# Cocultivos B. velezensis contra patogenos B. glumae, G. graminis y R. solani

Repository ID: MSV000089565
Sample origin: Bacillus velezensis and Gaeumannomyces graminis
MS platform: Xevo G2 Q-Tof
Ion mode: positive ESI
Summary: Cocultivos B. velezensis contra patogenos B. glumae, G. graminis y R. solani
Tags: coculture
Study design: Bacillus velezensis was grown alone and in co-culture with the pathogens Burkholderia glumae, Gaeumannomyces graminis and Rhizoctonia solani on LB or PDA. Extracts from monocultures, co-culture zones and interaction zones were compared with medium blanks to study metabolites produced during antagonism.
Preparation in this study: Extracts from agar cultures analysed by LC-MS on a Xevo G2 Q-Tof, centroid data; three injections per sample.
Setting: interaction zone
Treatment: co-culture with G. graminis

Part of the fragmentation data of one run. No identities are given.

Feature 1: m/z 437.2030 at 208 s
117.0698 63
151.0648 74
161.0984 80
170.1627 62
226.0279 60
243.0994 70
249.1270 60
270.0703 62
276.9984 65
318.1353 63
319.1290 65
376.0999 178
388.3199 70
437.2007 999

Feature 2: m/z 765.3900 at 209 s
159.0790 104
254.1292 66
301.0633 147
303.0742 999
304.0777 78
361.2269 58
406.1576 48
442.3326 39
485.3083 120
486.3218 46
487.3217 137
487.3398 41
697.2992 45
721.3959 40

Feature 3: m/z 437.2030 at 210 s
81.0678 110
91.0577 190
136.0590 71
153.0023 188
165.0761 60
167.0899 61
169.9081 52
200.0909 106
210.1048 58
267.8241 53
303.1390 88
329.1616 76
428.9277 105
437.1997 999

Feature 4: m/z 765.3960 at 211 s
115.0875 211
269.0738 87
303.0733 999
303.1719 76
304.0835 127
318.1559 87
361.2209 133
409.2127 90
478.2808 87
485.3001 236
485.3348 162
486.3080 398
487.3161 90
765.3951 175

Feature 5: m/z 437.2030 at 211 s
121.0645 38
131.0847 40
159.1193 37
177.1009 59
229.8986 43
245.1151 58
248.0767 61
257.0723 42
259.1288 61
300.2110 36
303.1224 204
304.1329 69
371.2464 133
437.2001 999

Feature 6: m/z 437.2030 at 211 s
107.0569 75
109.0292 124
132.0859 126
136.0575 162
141.0719 126
151.0628 96
185.1257 79
236.1208 94
250.1095 171
270.0400 158
284.1180 81
303.1255 316
336.1059 102
437.2023 999

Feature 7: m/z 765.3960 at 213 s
93.0754 44
119.0896 47
285.0624 51
299.2572 41
301.0566 115
303.0751 999
304.0817 117
441.3154 41
485.3150 235
486.3210 51
487.3115 63
487.3351 118
721.4005 49
765.3965 524

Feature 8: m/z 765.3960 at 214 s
91.0589 35
95.0852 34
105.0719 36
145.1059 39
243.0577 31
301.0621 144
303.0759 999
304.0747 67
441.3237 47
485.3111 292
486.3178 54
487.3225 58
703.3884 59
765.3925 457

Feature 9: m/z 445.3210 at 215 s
81.0717 406
91.0578 999
93.0724 515
105.0740 615
107.0899 509
119.0879 470
131.0891 466
133.1030 497
143.0884 988
145.1057 725
157.1050 924
169.1052 441
211.1461 427
261.1662 434

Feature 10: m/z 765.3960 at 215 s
91.0590 26
285.0597 38
301.0602 151
302.0689 27
303.0759 999
304.0749 73
485.3120 226
486.3172 88
487.3189 68
634.9193 28
703.3848 29
704.3964 29
747.3865 42
765.3959 373

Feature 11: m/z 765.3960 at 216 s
105.0732 41
136.0670 29
243.0516 44
301.0603 148
303.0744 999
304.0760 76
485.3116 210
485.3333 63
486.3275 28
487.3259 60
503.3151 35
703.3834 57
747.3876 98
765.3916 390

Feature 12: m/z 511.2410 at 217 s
91.0594 41
93.0734 32
105.0737 79
115.0608 37
129.0719 100
130.0790 35
131.0923 50
133.1025 81
155.0898 55
165.0750 42
217.1253 81
241.0888 70
407.2271 999
408.2320 207

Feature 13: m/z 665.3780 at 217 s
91.0596 58
146.1045 187
203.0608 66
203.1090 125
390.0815 49
441.3156 285
485.3116 999
486.3036 124
487.2776 51
487.3260 447
488.3545 87
551.3052 59
621.3751 115
665.3727 443

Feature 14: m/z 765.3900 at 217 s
106.0783 40
131.0891 40
145.1062 50
209.1375 39
271.1526 46
301.0620 171
303.0753 999
304.1096 35
388.1594 46
485.3106 190
486.3216 55
487.3170 69
721.4056 58
723.4305 44

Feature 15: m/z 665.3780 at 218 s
79.0603 63
93.0753 69
105.0754 63
117.0685 67
131.0874 99
203.0558 89
441.3169 200
476.5829 63
479.2863 84
485.3097 999
486.3181 285
487.3230 707
488.3289 189
665.3760 264

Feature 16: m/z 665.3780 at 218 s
81.0728 111
91.0576 125
131.0893 106
203.0558 254
213.1774 72
243.0934 82
441.3207 180
443.3342 110
485.3128 999
486.3163 260
487.3257 741
488.3208 103
627.2587 102
665.3861 114

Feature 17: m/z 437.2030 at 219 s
85.1057 37
156.0719 36
159.1126 45
163.0440 52
169.0741 71
189.0205 69
196.1179 66
274.1399 41
275.1076 47
349.1694 40
376.1447 51
393.2643 72
393.7227 37
437.1998 999

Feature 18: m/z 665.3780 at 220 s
98.0611 82
117.0723 117
179.1103 135
203.0551 369
282.9801 78
343.1311 176
441.3233 96
479.2800 130
479.3057 148
485.3053 999
486.3105 445
487.3225 418
487.3503 104
578.7487 89

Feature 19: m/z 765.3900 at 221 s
285.0580 51
301.0616 279
303.0735 999
304.0815 119
334.1960 46
441.2915 54
441.3194 105
485.3109 420
486.3097 48
488.3316 66
527.8087 60
651.3180 48
721.4314 102
765.3909 490

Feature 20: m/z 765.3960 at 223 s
107.0899 67
143.0883 81
253.1091 71
299.2640 63
301.0598 142
303.0739 999
304.0814 102
389.2508 91
441.3221 61
485.3126 277
486.3052 89
674.9348 61
723.4026 63
765.3932 560

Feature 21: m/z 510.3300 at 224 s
81.0730 184
83.0895 67
85.1046 103
95.0894 295
97.1037 59
109.1026 100
111.1188 40
114.0950 383
115.0978 37
123.1192 57
207.2145 36
243.2397 112
299.2656 999
300.2697 180

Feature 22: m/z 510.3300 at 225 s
71.0892 59
81.0748 207
83.0893 75
85.1056 132
95.0881 310
97.1044 130
109.1045 153
111.1211 54
114.0951 486
123.1198 75
137.1368 68
243.2378 143
299.2652 999
300.2691 229

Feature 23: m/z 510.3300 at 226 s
71.0902 64
79.0597 64
81.0727 117
83.0827 60
83.0910 85
85.1016 83
95.0893 308
96.0917 57
109.1047 102
114.0951 485
243.2373 77
298.0521 51
299.2645 999
300.2662 145

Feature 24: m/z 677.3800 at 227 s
121.0647 14
171.1225 11
181.0986 18
255.1520 14
308.2251 13
327.8997 15
365.1157 12
424.0202 13
453.2884 19
485.2658 14
515.3285 421
516.3347 120
517.3349 19
677.3826 999

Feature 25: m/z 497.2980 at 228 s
113.0612 94
159.0564 150
217.1258 159
230.2494 109
241.0912 248
243.1056 183
287.1270 123
331.1611 910
332.1720 100
407.2283 285
409.2382 123
409.2575 123
479.2993 353
497.2999 999

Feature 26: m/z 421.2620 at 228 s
119.0899 54
141.9827 78
173.1391 44
185.1138 37
186.1437 34
235.1467 57
245.1077 50
251.9528 47
274.0810 53
292.9794 67
306.9162 63
332.0079 71
388.0716 226
421.2660 999

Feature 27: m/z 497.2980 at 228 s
77.0368 165
93.0723 78
109.1084 69
117.0712 73
131.0533 93
197.0699 73
230.2569 82
236.1539 375
241.0919 117
243.1066 203
331.1627 645
332.1651 145
409.2426 225
497.2962 999

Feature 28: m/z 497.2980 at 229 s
147.0474 119
199.0396 93
212.2327 88
230.2515 178
236.1554 536
284.0278 79
287.1259 135
291.0510 90
331.1579 842
332.1576 156
409.2399 245
479.2833 362
480.1727 77
497.2952 999

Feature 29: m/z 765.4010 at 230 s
105.0737 36
117.0729 34
243.0485 28
301.0634 97
303.0766 999
304.0777 56
441.3259 45
485.3115 568
486.3119 180
487.3281 160
488.3290 67
503.3125 33
722.3907 40
765.4063 59

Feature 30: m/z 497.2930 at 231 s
100.1159 112
200.1219 123
225.1616 201
229.0825 119
230.2497 999
236.1564 618
237.1611 205
242.2555 146
253.1598 132
264.9595 248
331.1548 306
478.3695 345
481.2838 215
497.2865 201

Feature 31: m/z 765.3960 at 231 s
91.0555 34
171.1112 27
243.0618 26
285.0704 59
301.0570 147
303.0747 999
304.0792 90
306.0768 25
441.3266 37
485.3157 447
486.3133 117
487.3294 186
488.3311 79
765.3940 89

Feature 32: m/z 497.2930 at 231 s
67.0608 85
91.0593 93
136.0647 87
147.1158 168
172.1183 194
212.0621 75
212.2486 98
225.1622 408
230.2543 999
236.1535 299
242.2585 80
253.1581 72
286.1129 189
497.2890 118

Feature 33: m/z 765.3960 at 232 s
91.0571 44
145.1053 34
243.0574 37
301.0610 125
303.0204 39
303.0758 999
304.0781 112
441.3148 50
442.3290 30
485.3159 423
486.3025 43
487.3250 220
488.3178 59
765.4048 52

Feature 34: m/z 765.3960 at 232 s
97.0603 93
203.0543 59
244.1215 96
301.0547 156
303.0745 999
349.8058 83
352.1469 55
360.2317 77
371.2523 66
436.2323 60
485.3111 284
486.3126 111
487.3283 176
765.3965 118

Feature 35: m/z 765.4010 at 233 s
93.0738 64
95.0873 95
109.0645 132
119.0940 121
141.0120 67
141.0718 95
193.1149 139
301.0610 76
303.0771 999
304.0840 116
428.0581 236
485.3140 495
652.3790 86
765.3944 409

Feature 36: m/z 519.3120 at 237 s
86.0922 133
86.0979 149
86.1036 131
87.0983 81
104.1126 459
120.0902 71
123.0972 69
125.0036 104
147.0503 63
184.0761 999
280.0669 85
281.0668 64
432.0695 109
458.1502 87

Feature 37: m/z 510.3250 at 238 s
83.0895 17
84.0808 27
95.0902 19
96.0840 12
99.0697 43
109.1061 19
114.0947 999
115.0981 109
132.1074 25
135.1226 22
144.0912 16
224.0749 16
299.2664 137
300.2656 96

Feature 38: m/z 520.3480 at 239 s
71.0782 26
86.0996 317
87.1047 26
91.0537 22
93.0743 29
98.9867 44
104.1109 566
105.1125 36
125.0021 339
131.1039 21
166.0646 60
184.0788 999
185.0850 43
307.2693 32

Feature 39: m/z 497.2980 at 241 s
88.0788 315
95.0892 239
131.0855 169
136.0590 196
211.1522 237
235.1882 217
242.2497 171
259.1046 667
260.1011 200
314.1862 349
331.1884 176
333.1843 249
458.1186 164
497.2948 999

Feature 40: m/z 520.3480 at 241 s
86.0995 233
87.1062 19
91.0596 13
98.9883 16
104.1105 503
105.1151 25
114.0939 39
125.0033 224
166.0678 49
184.0782 999
184.1710 22
185.0801 57
337.2701 13
443.2429 10

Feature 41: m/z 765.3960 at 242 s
70.0648 37
91.0574 42
93.0716 43
223.9996 51
262.1714 38
301.0611 145
303.0744 999
304.0774 79
371.2356 47
485.3116 289
486.3114 78
487.3159 39
665.3875 36
765.3932 638

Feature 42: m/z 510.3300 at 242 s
81.0715 32
86.0995 30
95.0876 63
109.1027 42
114.0953 999
115.0969 97
181.0563 31
283.1390 32
299.2683 144
300.2654 68
301.2688 36
338.3136 32
445.1362 38
474.8054 152

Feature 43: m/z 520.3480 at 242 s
71.0798 22
86.1003 251
87.1025 14
93.0741 12
98.9872 23
104.1107 403
105.1166 22
114.0957 14
125.0034 193
166.0690 35
184.0781 999
185.0829 19
186.0828 11
424.2608 14

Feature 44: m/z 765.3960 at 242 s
91.0583 64
145.1075 57
243.0527 45
301.0605 161
303.0749 999
304.0815 72
371.2452 43
441.3262 52
485.3136 410
486.3151 117
487.3262 103
721.4003 43
747.3977 39
765.3941 507

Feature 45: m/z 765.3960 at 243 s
93.0720 47
145.1053 57
301.0599 135
303.0756 999
304.0754 62
415.1258 33
423.3134 29
441.3327 30
485.3084 200
485.3305 46
486.3242 181
487.3328 102
747.3740 34
765.3935 544

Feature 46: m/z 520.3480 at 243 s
81.0711 22
86.0993 308
104.1109 505
105.1145 31
109.1062 20
125.0031 271
135.1186 16
166.0707 42
173.0987 20
184.0779 999
185.0858 53
225.1162 17
230.1223 16
478.3444 19

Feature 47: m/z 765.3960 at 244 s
81.0726 35
91.0583 55
125.0669 37
301.0557 179
303.0758 999
304.0804 94
373.2581 38
423.3129 67
485.3123 376
486.3162 103
487.3184 112
487.3496 39
488.3276 31
765.4000 462

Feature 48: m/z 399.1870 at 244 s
81.0734 100
91.0587 118
95.0872 135
96.0842 57
106.0498 39
116.0553 39
122.0641 66
145.1022 42
157.1108 44
214.1526 44
296.3007 999
297.3022 216
298.3133 57
342.1922 46

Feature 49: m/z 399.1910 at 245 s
81.0724 37
95.0929 102
97.1050 70
109.1045 85
120.0808 44
131.0408 46
166.0956 38
177.0644 38
184.1122 74
195.1041 53
231.1811 38
296.3026 999
297.3052 258
336.8819 53

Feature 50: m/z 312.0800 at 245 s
59.9939 103
79.0571 48
88.0244 999
89.0268 94
90.0200 49
91.0576 547
92.0622 71
107.0548 77
116.0566 516
117.0609 69
209.8805 36
210.8790 47
210.9013 39
211.8791 61

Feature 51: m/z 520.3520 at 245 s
86.0998 301
93.0708 31
98.9809 63
104.1102 575
125.0053 334
137.0700 63
138.0911 32
166.0694 34
184.0782 999
185.0805 45
290.1158 44
314.0615 38
334.1256 44
421.2858 31

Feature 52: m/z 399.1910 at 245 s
77.0418 78
81.0751 53
88.0388 361
95.0870 61
109.1002 195
123.1161 51
145.1051 87
176.0862 74
209.1416 67
281.8649 63
282.1563 142
296.3001 999
297.3027 244
350.0884 59

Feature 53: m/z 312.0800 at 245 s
59.9921 72
77.0424 71
79.0579 99
88.0245 999
90.0232 38
91.0572 413
92.0616 54
107.0540 93
116.0559 464
118.0555 29
209.8788 32
210.8805 64
211.8756 33
229.8905 56

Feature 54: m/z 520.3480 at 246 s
60.0828 46
86.0993 253
95.0896 105
98.9854 45
104.1119 425
125.0026 270
136.0796 49
137.0718 361
184.0774 999
264.1827 73
308.1383 55
378.2685 63
477.7996 44
520.3445 889

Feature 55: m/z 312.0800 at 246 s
59.9941 65
77.0417 47
79.0571 72
88.0246 999
89.0292 41
90.0172 61
91.0580 625
92.0617 36
107.0501 80
116.0564 554
117.0587 34
135.0444 33
209.8781 42
211.8810 40

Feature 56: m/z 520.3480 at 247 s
71.0739 50
86.0988 152
104.1106 377
105.1125 39
125.0022 205
137.0730 244
184.0783 913
266.1179 45
290.1237 83
308.1251 249
378.2669 117
388.2590 39
406.2567 51
520.3456 999

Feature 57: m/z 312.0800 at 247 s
59.9920 36
77.0420 58
79.0587 76
88.0246 999
90.0193 35
91.0573 656
92.0607 52
105.0712 34
107.0536 184
116.0560 635
117.0571 53
118.0506 98
211.8913 45
229.1763 33

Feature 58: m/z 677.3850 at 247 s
232.0988 57
384.1395 46
478.0512 83
479.0653 67
496.0620 171
497.0714 63
498.0642 109
514.0734 56
515.0839 45
515.3302 606
516.0631 59
516.3317 171
517.0873 53
677.3839 999

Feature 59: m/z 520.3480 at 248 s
71.0755 53
86.0987 211
104.1097 299
125.0046 141
137.0563 87
137.0725 223
166.0667 84
184.0764 999
249.0997 49
257.2140 62
290.1232 54
308.1304 158
395.2236 54
520.3430 820

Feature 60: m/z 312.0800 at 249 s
59.9924 39
77.0411 45
79.0571 100
88.0247 999
91.0574 482
92.0615 44
107.0528 43
116.0565 547
117.0596 36
141.0722 32
209.8775 59
211.8647 37
211.8807 51
229.8788 35

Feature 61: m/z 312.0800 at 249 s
59.9925 113
77.0428 83
79.0577 95
88.0246 999
88.0862 31
89.0280 91
91.0570 451
107.0540 95
116.0564 550
117.0594 35
209.8826 36
210.8774 121
211.8773 80
227.8928 41

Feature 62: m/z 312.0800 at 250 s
59.9933 54
76.9550 50
77.0426 61
79.0556 196
88.0242 999
89.0260 93
90.0243 50
91.0561 892
92.0497 32
107.0538 53
116.0561 536
210.8781 104
211.8764 103
251.9071 29

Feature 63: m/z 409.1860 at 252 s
103.9604 26
151.9628 999
153.9610 352
169.9734 36
194.0105 765
195.0127 57
196.0087 291
212.0209 128
214.0196 38
236.0582 562
237.0628 46
238.0570 202
254.0699 91
256.0674 52

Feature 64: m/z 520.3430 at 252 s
86.0988 226
104.1110 262
114.0977 247
115.0935 87
124.9991 141
137.0699 999
164.0340 77
184.0781 408
248.1041 131
266.1073 104
308.1270 196
406.2550 334
440.3355 79
520.3505 813

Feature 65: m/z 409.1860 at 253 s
151.9631 999
152.9650 21
153.9604 368
169.9719 22
194.0100 785
195.0152 36
196.0086 260
212.0215 93
214.0183 42
236.0583 548
237.0616 57
238.0556 262
254.0693 106
256.0648 52

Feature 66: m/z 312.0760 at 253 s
59.9942 69
79.0559 156
88.0248 999
89.0291 52
91.0572 477
96.0815 47
98.0989 60
107.0529 76
116.0565 296
135.0453 49
209.8816 59
210.8801 227
211.8764 174
212.8788 52

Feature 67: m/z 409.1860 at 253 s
108.9208 40
151.9631 999
152.9641 29
153.9618 323
194.0110 878
196.0082 262
212.0214 96
214.0160 39
236.0592 595
237.0614 41
238.0573 202
254.0708 151
255.0748 28
256.0671 66

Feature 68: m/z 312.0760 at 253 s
59.9939 177
79.0592 122
88.0243 999
91.0595 534
92.0605 84
107.0527 125
116.0560 683
119.0521 55
139.1399 77
209.8806 77
210.8856 65
211.8734 167
247.9081 69
253.1443 61

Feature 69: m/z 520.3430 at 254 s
86.1008 423
104.1123 372
114.0935 341
137.0711 994
181.1109 270
184.0776 999
200.1203 194
225.9907 357
247.1215 739
267.9514 189
308.1334 189
341.2073 209
347.0743 189
425.8364 311

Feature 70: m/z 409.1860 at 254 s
91.9442 45
103.9601 35
150.9719 35
151.9631 999
153.9610 614
194.0097 594
195.0126 66
196.0073 307
212.0213 129
236.0587 510
237.0508 59
238.0553 338
254.0713 152
289.8661 38

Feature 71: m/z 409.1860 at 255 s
108.9183 247
117.0744 82
151.9635 915
153.9622 137
154.0159 86
169.9714 110
194.0121 999
196.0110 233
198.1285 129
212.0229 345
236.0574 625
238.0594 198
238.0771 98
240.0996 88

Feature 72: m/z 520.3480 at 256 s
86.0998 26
91.0586 26
104.1114 30
137.0727 339
138.0753 26
184.0766 82
266.1071 42
290.1185 73
308.1271 148
378.2618 28
378.2800 49
406.2608 55
407.2718 28
520.3459 999

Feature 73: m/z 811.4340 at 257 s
109.0995 31
198.1082 48
226.1193 31
305.0912 53
356.2282 25
363.0973 317
364.0978 82
365.1129 999
367.1194 30
373.7413 39
482.2726 25
511.2905 25
767.4339 28
811.4385 418

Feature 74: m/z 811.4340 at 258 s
70.0690 37
119.0857 50
275.0791 30
305.0906 88
348.0989 41
363.0982 372
364.1020 54
365.1118 999
366.1162 78
396.1509 38
438.7581 41
471.3290 71
482.1161 26
811.4353 504

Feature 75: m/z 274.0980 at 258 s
77.0438 88
96.0836 999
110.0992 64
124.1162 61
132.9058 85
133.9119 80
138.1321 85
139.1402 88
140.1453 372
149.9120 201
150.9088 74
151.9255 66
154.9089 84
172.1183 160

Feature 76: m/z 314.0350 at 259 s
91.0585 329
96.0850 999
97.0894 114
98.0997 65
117.0568 32
124.1193 51
138.1316 87
139.1376 304
140.1482 227
141.1470 38
172.1223 82
209.8771 32
227.8871 55
298.1151 37

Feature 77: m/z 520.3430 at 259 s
137.0733 457
184.0799 62
185.1391 24
266.1172 56
290.1205 42
308.1306 145
378.2695 63
388.2351 29
406.2508 78
484.2987 35
502.3159 43
511.5411 25
511.6755 41
520.3466 999

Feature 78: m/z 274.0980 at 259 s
91.0586 74
93.0757 58
96.0845 999
97.0894 173
110.1029 50
133.9133 118
135.0558 79
139.1395 144
140.1476 423
149.9073 62
150.9202 52
151.9297 52
151.9617 76
172.1205 74

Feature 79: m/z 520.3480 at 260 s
104.1121 43
106.0825 68
125.0041 35
137.0730 451
184.0797 67
208.0426 31
266.1219 34
290.1129 37
308.1295 75
378.2668 45
379.2875 31
406.2755 26
429.2616 49
520.3427 999

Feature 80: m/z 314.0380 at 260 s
84.0834 57
88.0791 42
91.0566 521
96.0841 999
97.0879 74
98.0975 67
110.0985 56
138.1331 35
139.1404 404
140.1465 323
144.0770 54
164.0054 36
172.1194 132
209.8777 50

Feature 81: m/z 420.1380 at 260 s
74.0285 61
91.0574 999
92.0599 182
108.9149 89
111.0215 78
132.0508 59
138.9330 323
140.9298 193
195.0638 64
213.9592 108
232.1155 71
232.9939 104
290.1528 66
309.3306 102

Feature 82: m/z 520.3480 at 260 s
116.0509 47
125.0000 43
137.0713 679
138.0762 58
184.0776 25
266.1147 50
290.1205 109
308.1284 103
309.3279 34
378.2723 92
406.2662 63
484.3257 29
485.3374 25
520.3440 999

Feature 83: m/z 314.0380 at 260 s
82.0684 93
91.0577 999
96.0835 679
97.0904 89
98.1018 115
110.0654 49
110.1020 60
139.1387 332
140.1479 506
148.9481 55
209.8787 88
212.8687 49
236.0336 46
278.8957 71

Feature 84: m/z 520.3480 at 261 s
86.1000 18
104.1123 22
137.0723 640
184.0803 16
194.0488 21
266.1166 37
290.1198 74
291.1394 30
308.1272 107
378.2631 74
379.2621 30
406.2646 88
407.2615 48
520.3448 999

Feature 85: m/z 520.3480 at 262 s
137.0720 430
138.0688 49
194.0437 30
248.1075 17
249.0846 33
290.1161 80
308.1291 83
378.2631 49
406.2609 74
407.2700 32
424.2482 18
424.2889 18
484.3177 41
520.3438 999

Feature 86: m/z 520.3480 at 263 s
117.0555 21
137.0731 486
138.0757 27
140.1101 20
248.1097 37
290.1089 24
308.1257 77
315.0748 59
378.2685 96
406.2513 42
407.2735 30
424.2808 21
484.3231 36
520.3469 999

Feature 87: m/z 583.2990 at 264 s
118.0788 15
119.0900 15
154.0852 20
167.1093 26
184.0802 19
241.0903 95
289.1837 310
290.1885 52
362.2190 16
376.0691 18
392.0782 16
435.2628 57
479.2879 999
480.2896 196

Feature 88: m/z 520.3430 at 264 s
104.1116 60
137.0722 882
143.0954 68
148.0780 53
184.0809 69
248.1034 53
290.1226 89
308.1302 75
378.2726 176
406.2742 106
407.2532 80
415.2630 101
472.3179 59
520.3478 999

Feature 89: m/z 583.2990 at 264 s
113.0589 25
129.0809 23
241.0910 76
289.1845 370
290.1884 37
331.1482 32
389.2232 59
391.2403 32
435.2847 24
479.2866 999
480.2898 355
481.2903 46
481.3287 26
486.2943 39

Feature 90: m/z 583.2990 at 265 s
105.0768 25
128.0664 25
131.0914 21
155.0916 27
169.1039 23
239.1210 24
241.0869 86
289.1840 333
290.1846 36
361.0964 29
389.2202 23
391.2456 20
479.2856 999
480.2881 217

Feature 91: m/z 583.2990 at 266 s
105.0754 30
113.0637 31
205.1287 50
241.0882 138
289.1827 492
290.1873 64
389.2184 84
391.2311 50
435.2466 28
435.2621 27
435.2862 63
479.2857 999
480.2877 399
481.2910 49
